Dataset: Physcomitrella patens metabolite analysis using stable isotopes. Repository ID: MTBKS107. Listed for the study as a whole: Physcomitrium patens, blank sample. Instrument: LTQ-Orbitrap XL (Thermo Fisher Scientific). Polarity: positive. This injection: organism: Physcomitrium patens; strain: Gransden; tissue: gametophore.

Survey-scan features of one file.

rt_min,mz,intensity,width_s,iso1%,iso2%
21.20,522.182,1.2e5,9,-,-
21.24,651.266,3.8e5,21,41,98
21.24,655.275,3.5e5,21,36,69
21.24,412.218,3.2e5,8,-,-
21.24,613.264,1.8e5,8,-,-
21.24,659.284,1.6e5,17,37,-
21.24,611.260,1.6e5,10,-,-
21.24,564.359,1.5e5,8,-,-
21.24,483.180,1.4e5,8,53,-
21.24,484.183,1.3e5,8,-,-
21.24,615.268,1.2e5,8,-,-
21.27,311.097,7.2e5,8,9,-
21.27,293.087,7.2e5,10,13,7
21.27,275.076,3.6e5,11,-,-
21.27,189.127,2.6e5,8,-,-
21.27,669.266,1.8e5,29,-,-
21.27,667.261,1.7e5,15,-,-
21.27,490.229,1.2e5,8,-,-
21.31,450.191,2.1e5,8,-,-
21.34,621.256,3.3e5,10,40,-
21.37,287.164,4.9e5,10,-,-
21.37,287.302,4.4e5,9,-,-
21.37,623.260,4.3e5,9,38,82
21.37,198.362,3.6e5,11,-,-
21.37,287.129,2.5e5,14,45,-
21.37,307.202,2.3e5,11,28,-
21.37,287.137,2.1e5,13,51,-
21.37,287.106,1.8e5,16,82,-
21.37,287.056,1.7e5,9,-,-
21.37,287.680,1.5e5,9,-,-
21.37,198.358,1.3e5,15,-,-
21.37,287.689,1.3e5,13,-,-
21.37,287.371,1.3e5,11,-,-
21.39,287.194,8.5e5,9,17,-
21.39,287.272,8.1e5,15,17,-
21.39,287.189,8.0e5,13,18,-
21.39,287.203,7.7e5,13,24,-
21.39,287.159,5.5e5,8,-,-
21.39,478.171,5.4e5,8,21,57
21.39,287.182,5.3e5,11,-,-
21.39,287.285,5.1e5,13,-,-
21.39,287.304,4.6e5,13,-,-
21.39,476.166,4.5e5,8,-,-
21.39,287.172,4.3e5,8,25,-
21.39,287.297,4.1e5,15,39,-
21.39,287.151,4.0e5,9,-,-
21.39,287.291,4.0e5,6,32,-
21.39,287.312,3.8e5,11,25,-
21.39,287.309,3.7e5,11,-,-
21.39,188.621,3.1e5,13,-,-
21.39,188.632,3.0e5,11,-,-
21.39,188.624,2.8e5,11,-,-
21.39,188.636,2.6e5,15,-,-
21.39,287.175,2.6e5,15,-,-
21.39,132.102,2.5e5,13,-,-
21.39,287.132,2.4e5,9,45,-
21.39,287.147,2.3e5,9,44,-
21.39,188.644,2.3e5,15,-,-
21.39,188.648,2.2e5,15,-,-
21.39,188.609,2.0e5,13,-,-
21.39,188.652,2.0e5,15,-,-
21.39,188.605,1.9e5,17,-,-
21.39,577.987,1.6e5,9,-,-
21.39,188.656,1.5e5,13,-,-
21.39,197.651,1.4e5,8,-,-
21.39,680.654,1.4e5,11,-,-
21.39,287.523,1.4e5,5,-,-
21.39,287.515,1.4e5,13,-,-
21.39,188.601,1.3e5,15,-,-
21.39,457.205,1.3e5,11,-,-
21.39,472.676,1.3e5,16,-,-
21.39,494.224,1.2e5,11,-,-
21.39,288.366,1.2e5,11,-,-
21.39,188.660,1.2e5,11,-,-
21.42,393.164,3.9e5,11,-,-
21.42,188.613,2.9e5,13,-,-
21.42,198.365,2.8e5,8,-,-
21.42,188.628,2.8e5,13,-,-
21.42,426.197,2.8e5,9,-,-
21.42,188.617,2.7e5,16,-,-
21.42,188.641,2.2e5,17,-,-
21.42,578.246,2.1e5,8,-,-
21.42,578.229,1.9e5,11,-,-
21.42,578.152,1.9e5,16,-,-
21.42,287.445,1.8e5,9,61,-
21.42,578.072,1.6e5,10,-,-
21.42,578.182,1.6e5,8,-,-
21.42,309.191,1.6e5,8,-,-
21.42,428.201,1.6e5,13,-,-
21.42,578.213,1.5e5,11,-,-
21.42,130.086,1.5e5,11,-,-
21.42,188.657,1.4e5,11,-,-
21.42,375.154,1.4e5,8,-,-
21.42,287.601,1.3e5,11,-,-
21.42,578.032,1.3e5,10,-,-
21.42,287.764,1.2e5,9,-,-
21.45,391.160,8.0e5,11,15,-
21.45,409.170,4.0e5,9,-,-
21.45,287.798,3.4e5,11,24,-
21.45,411.175,2.8e5,8,-,-
